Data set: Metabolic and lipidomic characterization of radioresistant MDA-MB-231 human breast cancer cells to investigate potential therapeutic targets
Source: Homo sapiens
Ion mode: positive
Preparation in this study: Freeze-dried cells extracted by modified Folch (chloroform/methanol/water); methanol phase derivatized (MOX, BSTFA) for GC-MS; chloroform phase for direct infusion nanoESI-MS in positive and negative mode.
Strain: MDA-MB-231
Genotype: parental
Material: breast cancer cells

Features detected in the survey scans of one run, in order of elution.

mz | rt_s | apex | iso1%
508.8 | 26 | 1.6e4 | -
777.4 | 26 | 1.6e4 | -
687.5 | 26 | 1.6e4 | -
746.6 | 26 | 3.3e4 | -
608.4 | 26 | 2.2e4 | -
759.4 | 27 | 3.2e4 | -
895.1 | 27 | 2.5e4 | -
815.9 | 27 | 1.7e4 | -
812.0 | 27 | 1.6e4 | -
985.4 | 27 | 2.8e4 | -
593.0 | 27 | 2.7e4 | -
1168.1 | 27 | 2.2e4 | -
806.2 | 27 | 2.0e4 | -
832.0 | 27 | 1.9e4 | -
824.4 | 27 | 1.9e4 | 69
1038.9 | 27 | 1.8e4 | -
1026.3 | 27 | 1.8e4 | -
897.5 | 27 | 1.8e4 | 62
1071.5 | 27 | 1.8e4 | -
809.0 | 27 | 1.7e4 | -
532.2 | 27 | 3.4e4 | -
610.9 | 27 | 3.3e4 | -
704.5 | 27 | 2.2e4 | -
896.8 | 27 | 2.0e4 | -
832.3 | 27 | 1.8e4 | -
596.8 | 27 | 1.7e4 | -
830.7 | 27 | 1.7e4 | -
810.6 | 27 | 3.1e4 | 59
831.2 | 27 | 2.1e4 | -
812.6 | 27 | 2.0e4 | -
773.3 | 27 | 1.8e4 | -
1042.2 | 27 | 1.7e4 | 74
782.6 | 27 | 3.4e4 | -
816.7 | 27 | 2.8e4 | -
772.4 | 27 | 2.2e4 | -
896.6 | 27 | 2.1e4 | -
815.3 | 27 | 2.0e4 | -
836.6 | 27 | 1.9e4 | -
1085.8 | 27 | 1.9e4 | 77
1056.3 | 27 | 1.9e4 | -
791.4 | 27 | 1.9e4 | -
607.4 | 27 | 1.8e4 | -
1042.6 | 27 | 1.7e4 | -
585.1 | 27 | 2.8e4 | -
834.6 | 27 | 2.2e4 | 79
531.9 | 27 | 2.5e4 | -
814.5 | 27 | 2.1e4 | -
985.0 | 27 | 2.0e4 | -
671.6 | 27 | 1.8e4 | -
1007.3 | 27 | 1.8e4 | -
744.5 | 27 | 1.6e4 | -
782.9 | 27 | 2.6e4 | -
611.8 | 27 | 2.4e4 | -
744.8 | 27 | 1.8e4 | -
685.1 | 28 | 2.3e4 | -
821.4 | 28 | 2.3e4 | 77
792.6 | 28 | 2.2e4 | -
685.4 | 28 | 1.8e4 | -
627.4 | 28 | 1.7e4 | -
1039.6 | 28 | 1.6e4 | -
799.9 | 28 | 2.4e4 | -
832.7 | 28 | 2.3e4 | -
931.9 | 28 | 1.9e4 | -
607.9 | 28 | 1.7e4 | -
719.8 | 28 | 3.0e4 | -
1036.9 | 28 | 2.8e4 | -
1032.6 | 28 | 2.5e4 | -
598.8 | 28 | 2.1e4 | -
721.4 | 28 | 2.0e4 | 56
615.2 | 28 | 1.9e4 | -
677.2 | 28 | 1.8e4 | -
590.8 | 28 | 1.7e4 | -
762.6 | 28 | 3.4e4 | -
595.0 | 28 | 3.3e4 | -
592.7 | 28 | 2.7e4 | -
790.4 | 28 | 2.2e4 | -
1034.9 | 28 | 2.1e4 | -
593.0 | 28 | 1.9e4 | -
612.1 | 28 | 1.8e4 | -
797.8 | 28 | 1.8e4 | -
1089.0 | 28 | 1.7e4 | -
777.4 | 28 | 1.6e4 | -
748.3 | 28 | 1.9e4 | -
775.5 | 28 | 1.9e4 | -
752.3 | 28 | 1.8e4 | -
592.5 | 28 | 2.4e4 | -
577.6 | 28 | 2.0e4 | -
627.1 | 28 | 1.8e4 | -
1040.2 | 28 | 1.7e4 | -
793.9 | 28 | 1.6e4 | -
829.8 | 28 | 1.6e4 | -
578.1 | 28 | 2.8e4 | -
585.1 | 28 | 2.6e4 | 50
768.7 | 28 | 2.0e4 | -
814.5 | 28 | 1.9e4 | -
772.6 | 28 | 1.9e4 | -
769.5 | 28 | 1.8e4 | -
504.6 | 28 | 1.7e4 | -
745.5 | 28 | 1.7e4 | -
1033.5 | 28 | 1.7e4 | -
784.1 | 28 | 2.7e4 | -
1168.5 | 28 | 2.2e4 | 76
703.5 | 28 | 2.1e4 | -
831.6 | 28 | 1.9e4 | -
774.2 | 28 | 1.9e4 | -
598.9 | 28 | 1.7e4 | -
836.3 | 28 | 1.7e4 | -
833.1 | 29 | 2.5e4 | -
808.5 | 29 | 2.3e4 | -
733.1 | 29 | 2.0e4 | -
791.2 | 29 | 1.8e4 | -
1044.2 | 29 | 1.6e4 | -
608.9 | 29 | 3.0e4 | -
576.4 | 29 | 2.3e4 | -
794.4 | 29 | 2.2e4 | -
720.0 | 29 | 1.8e4 | -
1028.0 | 29 | 1.6e4 | -
579.7 | 29 | 1.6e4 | -
564.2 | 29 | 2.5e4 | -
748.6 | 29 | 2.3e4 | -
806.4 | 29 | 2.1e4 | -
734.0 | 29 | 2.0e4 | -
827.4 | 29 | 1.8e4 | -
1039.5 | 29 | 1.8e4 | -
1036.2 | 29 | 2.6e4 | -
833.3 | 29 | 2.1e4 | -
626.5 | 29 | 1.9e4 | -
1055.8 | 29 | 1.8e4 | -
944.1 | 29 | 1.7e4 | -
565.1 | 29 | 1.7e4 | -
800.0 | 29 | 3.3e4 | -
768.5 | 29 | 3.1e4 | -
782.6 | 29 | 3.0e4 | -
1042.9 | 29 | 2.0e4 | -
790.8 | 29 | 2.0e4 | -
533.2 | 29 | 1.8e4 | -
680.0 | 29 | 1.6e4 | -
1010.0 | 29 | 2.6e4 | -
1070.5 | 29 | 2.3e4 | -
820.9 | 29 | 2.0e4 | -
835.1 | 29 | 1.9e4 | -
894.0 | 29 | 1.7e4 | -
633.1 | 29 | 1.7e4 | -
686.1 | 29 | 1.6e4 | -
817.3 | 29 | 2.7e4 | -
595.7 | 29 | 2.5e4 | -
754.4 | 29 | 1.7e4 | -
606.9 | 29 | 1.6e4 | -
1045.1 | 29 | 1.6e4 | 85
532.3 | 29 | 2.6e4 | -
579.5 | 29 | 2.1e4 | -
580.0 | 29 | 1.9e4 | -
591.0 | 29 | 1.9e4 | -
776.9 | 29 | 1.8e4 | -
838.8 | 29 | 1.7e4 | -
823.0 | 30 | 2.4e4 | -
842.4 | 30 | 1.7e4 | -
735.8 | 30 | 1.7e4 | -
1036.6 | 30 | 2.4e4 | -
704.6 | 30 | 2.3e4 | -
772.8 | 30 | 2.1e4 | -
780.5 | 30 | 1.7e4 | -
766.4 | 30 | 1.7e4 | -
813.8 | 30 | 1.6e4 | -
759.1 | 30 | 3.4e4 | -
706.5 | 30 | 2.7e4 | -
1042.3 | 30 | 1.8e4 | -
794.6 | 30 | 2.4e4 | -
721.3 | 30 | 1.9e4 | -
599.0 | 30 | 1.9e4 | -
825.2 | 30 | 1.8e4 | -
609.9 | 30 | 2.6e4 | -
795.6 | 30 | 2.6e4 | -
719.4 | 30 | 2.0e4 | -
598.3 | 30 | 1.7e4 | -
1036.1 | 30 | 2.3e4 | -
776.1 | 30 | 2.0e4 | -
806.4 | 30 | 1.9e4 | -
805.2 | 30 | 1.9e4 | -
746.0 | 30 | 1.7e4 | -
841.4 | 30 | 1.6e4 | -
733.5 | 30 | 3.2e4 | -
833.7 | 30 | 2.3e4 | -
774.7 | 30 | 2.1e4 | -
842.7 | 30 | 1.7e4 | -
612.7 | 30 | 2.6e4 | -
797.0 | 30 | 2.3e4 | -
1072.0 | 30 | 1.6e4 | 80
565.1 | 30 | 1.6e4 | -
600.0 | 30 | 1.6e4 | -
985.6 | 30 | 2.7e4 | -
897.3 | 30 | 1.8e4 | -
924.4 | 30 | 1.6e4 | -
609.3 | 31 | 2.5e4 | -
836.2 | 31 | 2.2e4 | 50
679.4 | 31 | 2.0e4 | -
809.2 | 31 | 1.9e4 | -
626.3 | 31 | 1.9e4 | -
813.6 | 31 | 1.8e4 | -
1038.6 | 31 | 1.8e4 | -
904.4 | 31 | 1.7e4 | -
706.5 | 31 | 3.2e4 | -
721.0 | 31 | 2.3e4 | -
611.9 | 31 | 2.2e4 | -
762.8 | 31 | 2.8e4 | -
812.6 | 31 | 1.9e4 | -
776.3 | 31 | 1.8e4 | -
763.4 | 31 | 1.8e4 | -
598.7 | 31 | 1.7e4 | -
702.8 | 31 | 1.7e4 | -
835.1 | 31 | 1.7e4 | -
734.7 | 31 | 3.0e4 | -
730.7 | 31 | 1.9e4 | -
782.6 | 31 | 3.2e4 | 69
759.6 | 31 | 3.0e4 | -
721.4 | 31 | 2.5e4 | -
584.7 | 31 | 2.1e4 | -
687.1 | 31 | 2.0e4 | -
522.8 | 31 | 1.8e4 | -
594.0 | 31 | 2.7e4 | -
832.8 | 31 | 2.3e4 | -
1038.9 | 31 | 2.1e4 | -
576.0 | 31 | 2.0e4 | -
1042.1 | 31 | 1.6e4 | -
895.5 | 31 | 3.2e4 | -
593.0 | 31 | 2.9e4 | -
576.6 | 31 | 2.7e4 | -
822.8 | 31 | 2.3e4 | -
613.1 | 31 | 1.7e4 | -
835.5 | 31 | 1.7e4 | -
1046.3 | 31 | 1.7e4 | -
1042.5 | 31 | 1.7e4 | -
825.4 | 31 | 2.0e4 | -
537.3 | 31 | 1.7e4 | -
1072.7 | 31 | 1.7e4 | -
721.7 | 31 | 1.6e4 | -
1035.9 | 32 | 2.6e4 | 73
718.5 | 32 | 2.6e4 | -
821.0 | 32 | 2.4e4 | -
508.8 | 32 | 2.1e4 | -
671.3 | 32 | 2.1e4 | -
607.1 | 32 | 1.9e4 | -
630.8 | 32 | 1.6e4 | -
985.2 | 32 | 2.6e4 | -
1034.6 | 32 | 2.3e4 | -
640.8 | 32 | 1.6e4 | -
1042.9 | 32 | 1.6e4 | -
832.3 | 32 | 2.2e4 | -
685.1 | 32 | 2.0e4 | -
676.2 | 32 | 2.0e4 | -
945.2 | 32 | 1.8e4 | -
920.7 | 32 | 1.8e4 | -
594.1 | 32 | 2.6e4 | -
576.8 | 32 | 2.4e4 | -
735.4 | 32 | 2.2e4 | -
704.4 | 32 | 2.0e4 | -
1032.8 | 32 | 1.9e4 | -
614.9 | 32 | 1.9e4 | -
810.8 | 32 | 1.8e4 | -
835.2 | 32 | 1.7e4 | -
812.5 | 32 | 2.1e4 | -
818.1 | 32 | 3.3e4 | -
704.8 | 32 | 2.2e4 | -
1035.5 | 32 | 2.2e4 | -
1168.9 | 32 | 2.0e4 | 89
580.2 | 32 | 1.7e4 | -
1039.1 | 32 | 2.1e4 | 75
1041.8 | 32 | 1.7e4 | -
943.8 | 32 | 1.6e4 | -
780.5 | 33 | 1.9e4 | -
1082.8 | 33 | 1.7e4 | -
611.1 | 33 | 3.5e4 | -
762.5 | 33 | 3.0e4 | -
508.6 | 33 | 2.4e4 | -
822.4 | 33 | 2.1e4 | -
1034.3 | 33 | 1.9e4 | -
797.1 | 33 | 1.9e4 | -
1016.2 | 33 | 1.6e4 | -
986.3 | 33 | 2.4e4 | -
768.7 | 33 | 2.1e4 | -
797.6 | 33 | 2.0e4 | -
532.2 | 33 | 2.8e4 | -
895.1 | 33 | 2.6e4 | -
615.0 | 33 | 1.9e4 | -
1071.6 | 33 | 1.8e4 | -
733.4 | 33 | 3.2e4 | -
733.9 | 33 | 2.3e4 | -
687.8 | 33 | 2.1e4 | -
1040.2 | 33 | 1.7e4 | -
614.3 | 33 | 1.7e4 | -
768.5 | 33 | 2.8e4 | -
808.5 | 33 | 2.7e4 | -
775.3 | 33 | 2.0e4 | -
591.8 | 33 | 1.8e4 | -
686.8 | 33 | 1.8e4 | -
1009.2 | 33 | 3.3e4 | -
944.1 | 33 | 2.0e4 | -
824.4 | 33 | 1.8e4 | -
642.1 | 33 | 1.8e4 | -
626.0 | 33 | 1.7e4 | -
734.5 | 33 | 3.3e4 | -
532.2 | 33 | 3.2e4 | -
704.5 | 33 | 2.3e4 | 69
591.3 | 33 | 2.0e4 | -
830.7 | 33 | 1.7e4 | -
590.8 | 33 | 1.7e4 | -
921.3 | 33 | 1.6e4 | -
720.0 | 34 | 2.8e4 | -
1169.0 | 34 | 2.4e4 | -
790.6 | 34 | 2.0e4 | -
1087.6 | 34 | 1.8e4 | -
586.1 | 34 | 1.6e4 | -
746.7 | 34 | 3.0e4 | -
575.8 | 34 | 1.9e4 | -
895.0 | 34 | 1.9e4 | -
774.3 | 34 | 1.8e4 | -
832.6 | 34 | 1.8e4 | -
811.2 | 34 | 1.7e4 | -
794.8 | 34 | 1.7e4 | -
1007.1 | 34 | 1.7e4 | -
758.2 | 34 | 3.5e4 | -
608.7 | 34 | 2.9e4 | -
784.1 | 34 | 2.5e4 | -
794.5 | 34 | 2.0e4 | -
814.4 | 34 | 1.9e4 | -
719.5 | 34 | 1.9e4 | -
850.5 | 34 | 1.8e4 | -
509.0 | 34 | 1.8e4 | -
607.8 | 34 | 1.6e4 | -
608.3 | 34 | 3.0e4 | -
1033.0 | 34 | 2.1e4 | -
825.1 | 34 | 1.8e4 | -
679.9 | 34 | 1.7e4 | -
766.4 | 34 | 1.6e4 | -
610.8 | 34 | 3.5e4 | -
783.4 | 34 | 2.5e4 | -
792.5 | 34 | 2.0e4 | -
685.8 | 34 | 1.8e4 | -
730.8 | 34 | 1.7e4 | -
1010.2 | 34 | 3.3e4 | -
762.4 | 34 | 2.9e4 | 49
537.0 | 34 | 1.8e4 | -
687.1 | 34 | 1.8e4 | -
793.4 | 34 | 1.7e4 | -
821.8 | 34 | 1.7e4 | -
798.8 | 34 | 1.7e4 | -
1033.4 | 34 | 1.7e4 | -
811.5 | 34 | 2.3e4 | -
1036.8 | 34 | 2.3e4 | -
1168.2 | 34 | 2.2e4 | -
796.2 | 34 | 2.1e4 | -
565.1 | 34 | 2.0e4 | -
1042.0 | 34 | 1.8e4 | -
685.1 | 34 | 2.0e4 | -
770.5 | 34 | 1.9e4 | -
843.9 | 34 | 1.7e4 | -
718.5 | 35 | 2.8e4 | -
706.6 | 35 | 2.6e4 | -
1072.3 | 35 | 2.3e4 | -
579.6 | 35 | 2.2e4 | -
522.3 | 35 | 1.9e4 | -
1070.7 | 35 | 1.8e4 | -
809.3 | 35 | 1.7e4 | -
797.8 | 35 | 1.6e4 | -
815.3 | 35 | 2.1e4 | -
730.5 | 35 | 2.1e4 | -
768.7 | 35 | 1.8e4 | -
825.9 | 35 | 1.7e4 | -
776.8 | 35 | 1.7e4 | 71
616.8 | 35 | 1.6e4 | -
985.4 | 35 | 2.7e4 | -
626.7 | 35 | 2.3e4 | -
609.7 | 35 | 2.2e4 | -
686.1 | 35 | 2.1e4 | -
1038.2 | 35 | 1.9e4 | -
1058.5 | 35 | 1.8e4 | 78
920.5 | 35 | 1.7e4 | -
578.4 | 35 | 3.5e4 | -
758.0 | 35 | 2.7e4 | -
795.6 | 35 | 2.3e4 | -
794.3 | 35 | 2.2e4 | -
612.2 | 35 | 2.2e4 | -
480.6 | 35 | 2.2e4 | -
747.5 | 35 | 2.1e4 | -
1169.1 | 35 | 2.1e4 | -
575.6 | 35 | 1.6e4 | -
537.4 | 35 | 1.6e4 | -
564.0 | 35 | 2.9e4 | -
1014.5 | 35 | 2.8e4 | -
576.1 | 35 | 2.4e4 | -
562.6 | 35 | 2.2e4 | -
825.1 | 35 | 1.8e4 | -
772.7 | 35 | 1.7e4 | 72
896.2 | 35 | 2.8e4 | -
600.7 | 35 | 1.9e4 | -
1032.7 | 35 | 1.8e4 | -
792.6 | 35 | 1.8e4 | -
1069.5 | 35 | 1.7e4 | -
826.2 | 35 | 1.6e4 | 82
834.1 | 35 | 2.6e4 | -
